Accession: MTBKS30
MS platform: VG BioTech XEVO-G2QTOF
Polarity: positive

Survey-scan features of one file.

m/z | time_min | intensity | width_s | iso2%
454.895 | 0.76 | 4.0e2 | 1 | -
425.949 | 0.76 | 3.8e2 | 1 | -
69.983 | 0.76 | 3.3e2 | 3 | -
583.897 | 0.77 | 8.2e2 | 1 | -
228.971 | 0.77 | 6.4e2 | 2 | -
272.945 | 0.77 | 5.0e2 | 4 | -
186.958 | 0.77 | 4.4e2 | 3 | -
868.860 | 0.77 | 4.1e2 | 2 | -
113.013 | 0.77 | 3.8e2 | 1 | -
84.960 | 0.77 | 3.5e2 | 2 | -
754.854 | 0.77 | 6.1e2 | 1 | -
297.945 | 0.77 | 6.0e2 | 2 | -
265.930 | 0.77 | 4.0e2 | 1 | -
240.917 | 0.77 | 3.8e2 | 3 | -
357.933 | 0.77 | 3.6e2 | 2 | -
386.924 | 0.77 | 8.5e2 | 2 | -
216.951 | 0.77 | 7.1e2 | 2 | -
288.958 | 0.77 | 6.4e2 | 1 | -
263.935 | 0.77 | 5.4e2 | 2 | -
220.984 | 0.77 | 8.5e2 | 1 | -
263.932 | 0.77 | 4.5e2 | 1 | -
528.909 | 0.77 | 3.9e2 | 1 | -
471.914 | 0.77 | 3.5e2 | 1 | -
158.012 | 0.77 | 5.8e2 | 3 | -
414.879 | 0.77 | 4.8e2 | 1 | -
400.905 | 0.77 | 3.4e2 | 1 | -
287.963 | 0.78 | 7.6e2 | 1 | -
642.865 | 0.78 | 6.8e2 | 1 | -
527.912 | 0.78 | 5.7e2 | 1 | -
613.895 | 0.78 | 4.9e2 | 1 | -
312.925 | 0.78 | 3.6e2 | 1 | -
540.887 | 0.78 | 3.6e2 | 1 | -
242.952 | 0.78 | 3.4e2 | 1 | -
204.968 | 0.78 | 6.4e2 | 1 | -
499.902 | 0.78 | 3.8e2 | 1 | -
149.953 | 0.78 | 3.5e2 | 3 | -
497.897 | 0.78 | 3.5e2 | 1 | -
436.849 | 0.79 | 4.9e2 | 1 | -
602.765 | 0.79 | 9.1e2 | 1 | 33
324.863 | 0.79 | 9.2e2 | 1 | -
472.806 | 0.79 | 4.4e2 | 1 | -
336.844 | 0.80 | 8.7e2 | 1 | -
519.806 | 0.80 | 5.9e2 | 1 | -
688.740 | 0.80 | 3.5e2 | 1 | -
436.870 | 0.80 | 3.2e2 | 1 | -
602.775 | 0.80 | 6.0e2 | 1 | -
474.818 | 0.80 | 3.9e2 | 1 | -
556.777 | 0.80 | 3.3e2 | 1 | -
656.709 | 0.80 | 9.1e2 | 1 | -
572.764 | 0.80 | 5.8e2 | 2 | -
190.910 | 0.80 | 3.4e2 | 1 | -
640.747 | 0.80 | 3.3e2 | 1 | -
658.709 | 0.80 | 5.9e2 | 1 | -
304.895 | 0.80 | 4.8e2 | 1 | -
574.737 | 0.80 | 3.3e2 | 1 | -
574.758 | 0.80 | 6.4e2 | 1 | -
472.820 | 0.80 | 6.3e2 | 1 | -
207.883 | 0.80 | 3.5e2 | 1 | -
492.791 | 0.80 | 3.5e2 | 1 | -
824.627 | 0.80 | 4.4e2 | 1 | -
826.628 | 0.80 | 3.2e2 | 1 | -
656.726 | 0.81 | 6.7e2 | 1 | -
908.600 | 0.81 | 5.3e2 | 1 | -
358.840 | 0.81 | 6.0e2 | 2 | -
545.735 | 0.81 | 6.0e2 | 2 | -
696.688 | 0.81 | 4.0e2 | 1 | -
459.783 | 0.81 | 3.8e2 | 1 | -
630.691 | 0.81 | 3.8e2 | 1 | -
406.832 | 0.81 | 3.4e2 | 1 | -
694.669 | 0.81 | 6.1e2 | 1 | -
276.878 | 0.81 | 3.2e2 | 1 | -
444.794 | 0.81 | 6.6e2 | 2 | -
862.601 | 0.81 | 6.1e2 | 1 | -
1300.391 | 0.81 | 5.8e2 | 1 | -
1047.498 | 0.82 | 7.7e2 | 1 | -
966.535 | 0.82 | 5.3e2 | 2 | -
612.716 | 0.82 | 5.0e2 | 2 | -
276.872 | 0.82 | 6.8e2 | 2 | -
461.773 | 0.82 | 5.2e2 | 2 | -
1298.382 | 0.82 | 5.1e2 | 1 | 98
1134.473 | 0.82 | 5.0e2 | 1 | -
1258.381 | 0.82 | 4.8e2 | 1 | -
946.565 | 0.82 | 4.0e2 | 2 | 81
1004.527 | 0.82 | 3.9e2 | 1 | -
1165.461 | 0.82 | 3.9e2 | 1 | -
1124.468 | 0.82 | 3.4e2 | 1 | -
1468.341 | 0.82 | 3.2e2 | 1 | -
207.890 | 0.82 | 9.1e2 | 3 | -
1046.511 | 0.82 | 8.6e2 | 1 | -
358.835 | 0.82 | 7.2e2 | 1 | -
694.681 | 0.82 | 6.4e2 | 2 | -
882.569 | 0.82 | 5.5e2 | 1 | -
778.638 | 0.82 | 5.1e2 | 2 | -
1284.411 | 0.82 | 4.9e2 | 1 | -
1032.518 | 0.82 | 4.8e2 | 1 | -
864.583 | 0.82 | 3.9e2 | 1 | -
1368.367 | 0.82 | 3.6e2 | 1 | -
1207.430 | 0.82 | 3.6e2 | 1 | -
1124.489 | 0.82 | 3.4e2 | 2 | -
1217.411 | 0.82 | 3.4e2 | 1 | -
914.570 | 0.82 | 3.3e2 | 2 | -
1090.482 | 0.82 | 5.6e2 | 1 | -
964.508 | 0.82 | 4.6e2 | 1 | -
1131.461 | 0.82 | 4.4e2 | 2 | -
922.555 | 0.82 | 5.5e2 | 1 | -
1123.467 | 0.82 | 5.0e2 | 2 | -
1342.370 | 0.82 | 4.8e2 | 1 | -
1384.374 | 0.82 | 3.6e2 | 1 | -
1134.444 | 0.82 | 3.4e2 | 2 | -
1334.382 | 0.82 | 3.3e2 | 1 | -
1005.509 | 0.83 | 6.8e2 | 2 | -
1006.528 | 0.83 | 6.0e2 | 2 | -
207.894 | 0.83 | 5.4e2 | 1 | -
921.543 | 0.83 | 5.4e2 | 1 | -
1215.427 | 0.83 | 4.8e2 | 1 | -
798.627 | 0.83 | 4.5e2 | 1 | -
1081.499 | 0.83 | 4.3e2 | 1 | -
1250.419 | 0.83 | 4.2e2 | 1 | -
1298.361 | 0.83 | 4.1e2 | 1 | -
1130.490 | 0.83 | 4.0e2 | 1 | -
1216.389 | 0.83 | 3.6e2 | 0 | -
1165.434 | 0.83 | 3.5e2 | 1 | -
878.559 | 0.83 | 8.5e2 | 1 | -
528.745 | 0.83 | 7.0e2 | 1 | -
1166.456 | 0.83 | 4.0e2 | 1 | -
882.585 | 0.83 | 4.0e2 | 2 | -
1006.550 | 0.83 | 3.3e2 | 2 | -
376.810 | 0.83 | 8.1e2 | 1 | -
963.529 | 0.83 | 7.6e2 | 1 | -
610.719 | 0.83 | 6.9e2 | 2 | -
1216.431 | 0.83 | 6.6e2 | 1 | -
601.775 | 0.83 | 5.3e2 | 0 | -
1174.453 | 0.83 | 5.2e2 | 1 | 69
1384.338 | 0.83 | 4.8e2 | 1 | -
1040.513 | 0.83 | 4.6e2 | 1 | -
1468.300 | 0.83 | 3.9e2 | 2 | -
123.928 | 0.83 | 3.8e2 | 1 | -
997.541 | 0.83 | 3.8e2 | 2 | -
864.605 | 0.83 | 3.8e2 | 2 | -
999.529 | 0.83 | 3.7e2 | 1 | -
922.573 | 0.83 | 3.7e2 | 1 | -
1300.384 | 0.83 | 6.7e2 | 1 | -
714.655 | 0.83 | 5.1e2 | 1 | -
1089.465 | 0.83 | 5.0e2 | 1 | -
965.541 | 0.83 | 4.3e2 | 1 | -
1049.517 | 0.83 | 3.8e2 | 2 | -
794.597 | 0.83 | 7.8e2 | 1 | -
780.646 | 0.83 | 4.2e2 | 1 | -
1133.468 | 0.83 | 4.1e2 | 1 | -
1130.444 | 0.84 | 5.3e2 | 2 | -
1084.483 | 0.84 | 3.6e2 | 1 | -
433.848 | 0.84 | 3.5e2 | 1 | -
603.769 | 0.84 | 5.9e2 | 1 | -
211.086 | 0.84 | 4.5e2 | 1 | -
548.694 | 0.84 | 4.0e2 | 1 | -
601.770 | 0.84 | 9.3e2 | 1 | -
517.807 | 0.84 | 8.0e2 | 1 | -
267.922 | 0.84 | 3.5e2 | 1 | -
448.731 | 0.84 | 4.8e2 | 1 | -
632.652 | 0.84 | 4.7e2 | 1 | -
536.705 | 0.84 | 4.6e2 | 1 | -
380.770 | 0.84 | 5.4e2 | 1 | -
642.788 | 0.84 | 3.7e2 | 1 | -
786.585 | 0.84 | 3.4e2 | 1 | -
499.800 | 0.84 | 3.3e2 | 1 | -
151.951 | 0.84 | 3.3e2 | 1 | -
392.908 | 0.84 | 5.6e2 | 1 | -
351.880 | 0.84 | 4.8e2 | 1 | -
292.938 | 0.84 | 4.7e2 | 1 | -
333.875 | 0.84 | 4.4e2 | 1 | -
583.759 | 0.84 | 3.8e2 | 1 | -
558.838 | 0.84 | 3.6e2 | 1 | -
284.813 | 0.84 | 3.6e2 | 1 | -
331.875 | 0.85 | 8.8e2 | 1 | -
165.965 | 0.85 | 9.0e2 | 1 | -
333.891 | 0.85 | 5.1e2 | 1 | -
211.083 | 0.85 | 4.2e2 | 1 | -
196.859 | 0.85 | 4.2e2 | 1 | -
105.110 | 0.85 | 8.5e2 | 2 | -
158.082 | 0.85 | 7.2e2 | 3 | -
345.890 | 0.85 | 3.2e2 | 1 | -
198.053 | 0.85 | 8.8e2 | 1 | -
321.845 | 0.85 | 9.1e2 | 1 | -
323.843 | 0.85 | 6.4e2 | 1 | -
140.070 | 0.86 | 7.3e2 | 2 | -
243.186 | 0.86 | 5.9e2 | 0 | -
383.847 | 0.86 | 5.5e2 | 1 | -
335.856 | 0.86 | 5.3e2 | 1 | -
186.032 | 0.86 | 4.7e2 | 1 | -
380.062 | 0.86 | 4.3e2 | 1 | -
337.858 | 0.86 | 4.2e2 | 1 | -
125.060 | 0.86 | 3.9e2 | 2 | -
175.118 | 0.86 | 8.8e2 | 1 | -
120.066 | 0.86 | 8.5e2 | 2 | -
116.034 | 0.86 | 6.7e2 | 1 | -
167.020 | 0.86 | 6.1e2 | 1 | -
286.143 | 0.86 | 5.2e2 | 1 | -
383.837 | 0.86 | 5.1e2 | 1 | -
263.928 | 0.86 | 4.0e2 | 1 | -
397.865 | 0.86 | 3.9e2 | 1 | -
298.997 | 0.86 | 6.7e2 | 1 | -
348.770 | 0.86 | 6.7e2 | 1 | -
203.053 | 0.86 | 6.4e2 | 2 | -
224.980 | 0.86 | 4.3e2 | 1 | -
133.061 | 0.86 | 3.2e2 | 2 | -
214.065 | 0.87 | 4.7e2 | 0 | -
382.080 | 0.87 | 4.3e2 | 1 | -
342.103 | 0.87 | 3.5e2 | 1 | -
109.026 | 0.87 | 4.4e2 | 1 | -
298.992 | 0.87 | 8.0e2 | 1 | -
394.973 | 0.87 | 3.9e2 | 1 | -
174.886 | 0.87 | 8.2e2 | 1 | -
161.100 | 0.87 | 7.7e2 | 1 | -
336.951 | 0.87 | 5.9e2 | 2 | -
106.050 | 0.87 | 5.3e2 | 1 | -
181.070 | 0.87 | 3.5e2 | 2 | -
220.030 | 0.87 | 4.0e2 | 0 | -
81.034 | 0.87 | 3.7e2 | 1 | -
399.146 | 0.88 | 5.1e2 | 2 | -
124.077 | 0.88 | 5.4e2 | 1 | -
105.112 | 0.88 | 4.5e2 | 1 | -
286.141 | 0.88 | 3.4e2 | 0 | -
399.141 | 0.88 | 6.0e2 | 1 | -
296.060 | 0.88 | 3.4e2 | 1 | -
285.013 | 0.88 | 5.9e2 | 1 | -
134.081 | 0.88 | 3.9e2 | 2 | -
221.025 | 0.88 | 3.6e2 | 1 | -
176.098 | 0.89 | 9.1e2 | 1 | -
109.028 | 0.89 | 5.2e2 | 3 | -
259.110 | 0.89 | 3.6e2 | 1 | -
357.250 | 0.89 | 3.4e2 | 1 | -
249.028 | 0.89 | 4.4e2 | 1 | -
249.040 | 0.89 | 8.0e2 | 1 | -
247.061 | 0.90 | 7.7e2 | 1 | -
455.114 | 0.90 | 3.3e2 | 2 | -
139.054 | 0.91 | 8.1e2 | 2 | -
173.021 | 0.91 | 4.2e2 | 1 | -
203.053 | 0.91 | 3.3e2 | 1 | -
298.989 | 0.92 | 3.4e2 | 1 | -
249.037 | 0.92 | 6.0e2 | 1 | -
147.075 | 0.92 | 6.4e2 | 1 | -
517.003 | 0.93 | 5.4e2 | 1 | -
490.165 | 0.93 | 7.5e2 | 1 | -
175.061 | 0.93 | 3.7e2 | 1 | -
286.094 | 0.93 | 3.4e2 | 1 | -
204.089 | 0.93 | 3.2e2 | 1 | -
157.014 | 0.93 | 5.8e2 | 2 | -
198.147 | 0.93 | 5.4e2 | 0 | -
476.163 | 0.94 | 4.7e2 | 1 | -
306.004 | 0.94 | 3.7e2 | 4 | -
102.054 | 0.94 | 3.8e2 | 1 | -
343.125 | 0.94 | 7.8e2 | 1 | -
738.176 | 0.94 | 3.4e2 | 1 | -
174.039 | 0.94 | 3.3e2 | 1 | -
69.033 | 0.94 | 8.5e2 | 1 | -
109.028 | 0.94 | 6.8e2 | 2 | -
225.019 | 0.94 | 5.8e2 | 1 | -
343.131 | 0.94 | 5.3e2 | 2 | -
187.108 | 0.94 | 5.0e2 | 2 | -
836.125 | 0.94 | 3.6e2 | 1 | -
739.154 | 0.95 | 6.7e2 | 2 | -
397.044 | 0.95 | 4.7e2 | 1 | -
269.149 | 0.95 | 3.3e2 | 1 | -
144.102 | 0.95 | 8.4e2 | 4 | -
172.099 | 0.95 | 7.3e2 | 1 | -
783.219 | 0.95 | 6.8e2 | 3 | -
131.034 | 0.95 | 5.8e2 | 1 | -
289.090 | 0.95 | 5.7e2 | 2 | -
113.023 | 0.95 | 4.5e2 | 2 | -
723.211 | 0.95 | 3.7e2 | 1 | -
354.109 | 0.95 | 3.5e2 | 1 | -
129.110 | 0.95 | 6.3e2 | 1 | -
113.101 | 0.95 | 6.3e2 | 4 | -
175.024 | 0.95 | 6.1e2 | 3 | -
712.202 | 0.95 | 6.0e2 | 1 | -
723.188 | 0.95 | 4.7e2 | 1 | -
307.096 | 0.95 | 4.4e2 | 1 | -
200.163 | 0.95 | 3.9e2 | 1 | -
525.160 | 0.95 | 3.8e2 | 1 | -
558.092 | 0.95 | 3.7e2 | 1 | -
129.018 | 0.95 | 9.1e2 | 3 | -
189.041 | 0.95 | 6.9e2 | 2 | -
307.081 | 0.95 | 5.7e2 | 1 | -
576.100 | 0.95 | 4.9e2 | 2 | -
204.085 | 0.95 | 4.7e2 | 1 | -
229.155 | 0.95 | 4.7e2 | 2 | -
335.073 | 0.95 | 4.2e2 | 3 | -
271.078 | 0.95 | 3.7e2 | 1 | -
433.021 | 0.95 | 3.5e2 | 1 | -
276.997 | 0.95 | 3.3e2 | 1 | -
310.095 | 0.95 | 6.4e2 | 0 | -
95.049 | 0.95 | 4.6e2 | 2 | -
525.170 | 0.95 | 4.1e2 | 2 | -
289.055 | 0.95 | 3.2e2 | 1 | -
441.102 | 0.95 | 8.3e2 | 2 | -
543.144 | 0.95 | 7.3e2 | 1 | -
242.140 | 0.95 | 5.5e2 | 3 | -
712.189 | 0.95 | 4.6e2 | 1 | -
460.191 | 0.95 | 4.3e2 | 0 | -
99.044 | 0.96 | 5.6e2 | 2 | -
397.039 | 0.96 | 5.0e2 | 1 | -
348.074 | 0.96 | 4.2e2 | 2 | -
115.039 | 0.96 | 7.4e2 | 2 | -
738.151 | 0.96 | 6.3e2 | 2 | -
482.106 | 0.96 | 4.7e2 | 1 | -
289.060 | 0.96 | 4.7e2 | 1 | -
650.212 | 0.96 | 3.2e2 | 1 | -
190.107 | 0.96 | 3.2e2 | 1 | -
158.117 | 0.96 | 9.0e2 | 4 | -
397.049 | 0.96 | 6.4e2 | 1 | -
739.174 | 0.96 | 4.3e2 | 2 | -
124.039 | 0.96 | 6.4e2 | 3 | -
143.033 | 0.96 | 5.9e2 | 1 | -
231.029 | 0.96 | 3.2e2 | 1 | -
172.096 | 0.96 | 7.7e2 | 3 | -
414.047 | 0.96 | 4.0e2 | 1 | -
242.136 | 0.96 | 3.7e2 | 1 | -
174.075 | 0.97 | 8.6e2 | 3 | -
460.200 | 0.97 | 7.9e2 | 2 | -
664.118 | 0.97 | 6.7e2 | 1 | -
186.112 | 0.97 | 4.3e2 | 2 | -
354.110 | 0.97 | 3.4e2 | 1 | -
251.140 | 0.97 | 6.3e2 | 2 | -
256.082 | 0.97 | 4.0e2 | 1 | -
160.096 | 0.97 | 6.7e2 | 2 | -
307.081 | 0.97 | 5.6e2 | 1 | -
322.971 | 0.97 | 5.2e2 | 1 | -
70.065 | 0.97 | 5.9e2 | 3 | -
531.056 | 0.97 | 3.7e2 | 1 | -
189.039 | 0.98 | 6.2e2 | 4 | -
348.069 | 0.98 | 5.2e2 | 3 | -
664.102 | 0.98 | 4.0e2 | 1 | -
275.992 | 0.98 | 8.8e2 | 4 | -
321.967 | 0.98 | 3.5e2 | 1 | -
143.037 | 0.98 | 3.5e2 | 1 | -
322.976 | 0.98 | 4.9e2 | 1 | -
441.101 | 0.98 | 3.3e2 | 1 | -
323.163 | 0.98 | 8.9e2 | 3 | -
157.014 | 0.98 | 7.2e2 | 4 | -
230.989 | 0.98 | 6.8e2 | 3 | -
495.006 | 0.98 | 6.1e2 | 1 | -
157.028 | 0.98 | 3.7e2 | 2 | -
463.068 | 0.98 | 3.7e2 | 2 | -
225.018 | 0.98 | 4.4e2 | 1 | -
286.915 | 0.98 | 3.7e2 | 2 | -
99.045 | 0.98 | 3.5e2 | 1 | -
275.997 | 0.99 | 6.8e2 | 1 | -
517.002 | 0.99 | 4.4e2 | 2 | -
531.069 | 0.99 | 3.4e2 | 1 | -
162.022 | 0.99 | 7.6e2 | 3 | -
277.025 | 0.99 | 3.2e2 | 1 | -
157.019 | 0.99 | 5.4e2 | 2 | -
664.125 | 0.99 | 3.6e2 | 2 | -
286.921 | 0.99 | 3.5e2 | 1 | -
277.034 | 0.99 | 7.1e2 | 2 | -
129.051 | 0.99 | 3.7e2 | 1 | -
72.081 | 0.99 | 4.8e2 | 2 | -
291.021 | 1.00 | 4.0e2 | 1 | -
138.053 | 1.00 | 3.2e2 | 1 | -
175.027 | 1.00 | 3.6e2 | 1 | -
175.023 | 1.00 | 8.0e2 | 2 | -
396.036 | 1.00 | 5.5e2 | 2 | -
322.970 | 1.01 | 8.1e2 | 2 | -
131.035 | 1.01 | 4.0e2 | 1 | -
365.108 | 1.01 | 3.5e2 | 2 | -
157.052 | 1.01 | 3.4e2 | 1 | -
460.211 | 1.01 | 3.2e2 | 1 | -
189.041 | 1.02 | 3.8e2 | 2 | -
463.062 | 1.02 | 3.4e2 | 1 | -
230.991 | 1.02 | 8.9e2 | 3 | -
242.141 | 1.02 | 3.8e2 | 2 | -
495.012 | 1.02 | 9.0e2 | 1 | -
405.002 | 1.02 | 4.5e2 | 1 | -
115.038 | 1.02 | 3.2e2 | 1 | -
193.068 | 1.03 | 3.8e2 | 1 | -
176.095 | 1.03 | 3.4e2 | 0 | -
405.007 | 1.03 | 7.3e2 | 2 | -
189.038 | 1.03 | 5.2e2 | 1 | -
321.966 | 1.03 | 6.2e2 | 1 | -
396.045 | 1.03 | 3.8e2 | 1 | -
157.016 | 1.04 | 6.2e2 | 2 | -
286.918 | 1.04 | 6.4e2 | 4 | -
322.970 | 1.04 | 8.9e2 | 1 | -
89.024 | 1.05 | 4.9e2 | 3 | -
157.013 | 1.05 | 6.9e2 | 2 | -
285.905 | 1.05 | 3.5e2 | 3 | -
172.057 | 1.08 | 3.4e2 | 3 | -
160.062 | 1.08 | 5.6e2 | 1 | -
231.965 | 1.08 | 3.6e2 | 2 | -
205.951 | 1.08 | 9.0e2 | 4 | -
131.037 | 1.08 | 3.5e2 | 3 | -
150.059 | 1.08 | 3.2e2 | 1 | -
172.976 | 1.09 | 3.7e2 | 1 | -
127.036 | 1.09 | 3.2e2 | 2 | -
263.019 | 1.09 | 5.7e2 | 1 | -
291.016 | 1.09 | 4.2e2 | 4 | -
405.011 | 1.09 | 6.4e2 | 1 | -
189.040 | 1.09 | 4.9e2 | 5 | -
128.953 | 1.09 | 3.5e2 | 1 | -
285.911 | 1.09 | 5.7e2 | 2 | -
